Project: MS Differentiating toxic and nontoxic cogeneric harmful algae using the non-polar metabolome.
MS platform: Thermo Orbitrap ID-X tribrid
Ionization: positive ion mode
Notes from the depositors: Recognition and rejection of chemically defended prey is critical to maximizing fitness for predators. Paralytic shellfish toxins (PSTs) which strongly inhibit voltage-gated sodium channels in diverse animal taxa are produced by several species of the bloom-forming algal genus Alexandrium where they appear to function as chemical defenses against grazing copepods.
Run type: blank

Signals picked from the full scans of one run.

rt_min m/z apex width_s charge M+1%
8.16 1075.891 2.1e5 5 1 93
8.16 413.308 1.6e5 4 - -
8.17 714.643 5.0e5 5 1 59
8.17 741.654 4.8e5 3 1 51
8.17 723.554 1.9e5 6 - -
8.17 566.889 1.5e5 125 - -
8.17 274.274 1.5e5 5 - -
8.17 909.545 1.4e5 4 - -
8.17 1660.499 2.9e5 4 - -
8.17 740.658 1.7e5 3 - -
8.17 1851.445 1.7e5 5 - -
8.17 984.738 1.5e5 7 - -
8.17 608.877 1.4e5 4 - -
8.18 1661.500 4.9e5 4 1 126
8.18 841.557 2.5e5 6 - -
8.18 361.222 2.4e5 5 - -
8.18 795.727 1.9e5 6 - -
8.18 419.316 1.6e5 6 - -
8.18 406.280 1.4e5 3 - -
8.19 820.739 1.8e5 6 - -
8.19 709.584 1.4e5 6 - -
8.19 692.835 1.3e5 2 - -
8.20 338.342 4.7e5 85 - -
8.20 782.724 2.9e5 4 - -
8.20 352.898 1.4e5 84 - -
8.20 393.291 1.2e5 6 - -
8.21 1865.564 3.1e5 3 1 137
8.21 1870.560 1.4e5 3 - -
8.21 344.228 9.7e4 3 - -
8.23 1836.511 1.4e5 4 1 176
8.23 702.864 1.1e5 64 - -
8.23 1817.414 1.0e5 2 - -
8.23 932.950 8.5e4 2 - -
8.23 1819.412 8.2e4 3 - -
8.23 1835.511 7.6e4 4 - -
8.23 1780.460 6.0e4 2 1 121
8.24 1821.495 3.4e5 4 1 145
8.24 809.743 6.5e4 9 - -
8.25 1803.439 7.3e4 3 - -
8.25 770.851 6.1e4 3 - -
8.26 922.786 5.6e4 4 1 72
8.28 852.802 5.0e4 6 1 60
8.29 787.679 6.0e4 6 - -
8.30 834.755 7.2e4 12 - -
8.30 1777.544 5.3e4 3 1 116
8.31 415.273 9.9e4 25 - -
8.31 1762.530 8.0e4 3 1 122
8.31 431.384 5.1e4 25 - -
8.32 1734.519 2.1e5 4 1 159
8.33 288.922 1.1e5 67 - -
8.34 1909.530 6.8e4 6 - -
8.34 173.449 5.7e4 4 - -
8.34 424.897 5.5e4 19 - -
8.34 1889.432 5.3e4 6 - -
8.35 1895.514 2.5e5 4 1 183
8.35 1939.582 2.4e5 4 1 139
8.35 1938.581 1.1e5 4 - -
8.37 1910.530 1.2e5 6 1 149
8.37 1890.434 1.0e5 6 1 105
8.37 719.599 6.2e4 4 1 56
8.38 1913.528 1.5e5 6 1 80
8.41 732.600 6.4e4 4 1 50
8.42 737.555 6.8e4 3 1 61
8.42 783.575 7.3e4 26 - -
8.43 803.543 1.5e5 71 - -
8.44 216.923 1.9e5 50 - -
8.44 394.301 1.6e5 70 - -
8.45 1808.537 2.0e5 3 1 139
8.48 796.739 3.1e5 4 1 64
8.48 866.818 1.0e5 4 1 62
8.48 881.836 5.5e4 6 1 28
8.49 1969.533 1.9e5 4 1 191
8.49 801.695 1.1e5 6 1 66
8.49 1983.549 6.8e4 4 1 166
8.51 822.755 1.9e5 8 1 69
8.51 880.833 7.2e4 12 - -
8.51 173.449 6.5e4 15 - -
8.51 1951.475 5.9e4 6 1 50
8.51 892.833 5.6e4 9 - -
8.53 874.786 1.3e5 7 1 65
8.53 900.802 1.1e5 4 1 49
8.53 853.726 9.4e4 7 1 47
8.53 879.741 7.0e4 5 1 59
8.53 906.849 5.5e4 9 1 71
8.54 848.770 1.5e5 9 1 62
8.54 827.710 8.6e4 9 1 59
8.54 393.291 7.7e4 3 - -
8.54 918.849 5.8e4 8 1 56
8.57 1910.566 5.2e4 2 1 154
8.58 728.659 4.4e5 4 1 45
8.58 733.614 3.9e5 4 1 50
8.58 798.737 2.6e5 4 1 60
8.58 1883.556 2.2e5 4 1 132
8.58 812.753 1.8e5 4 1 69
8.58 429.240 1.7e5 68 - -
8.58 1882.554 1.1e5 4 - -
8.59 226.951 4.8e5 72 - -
8.59 756.690 6.0e4 4 1 67
8.64 415.273 9.6e4 3 - -
8.65 760.822 8.8e4 65 - -
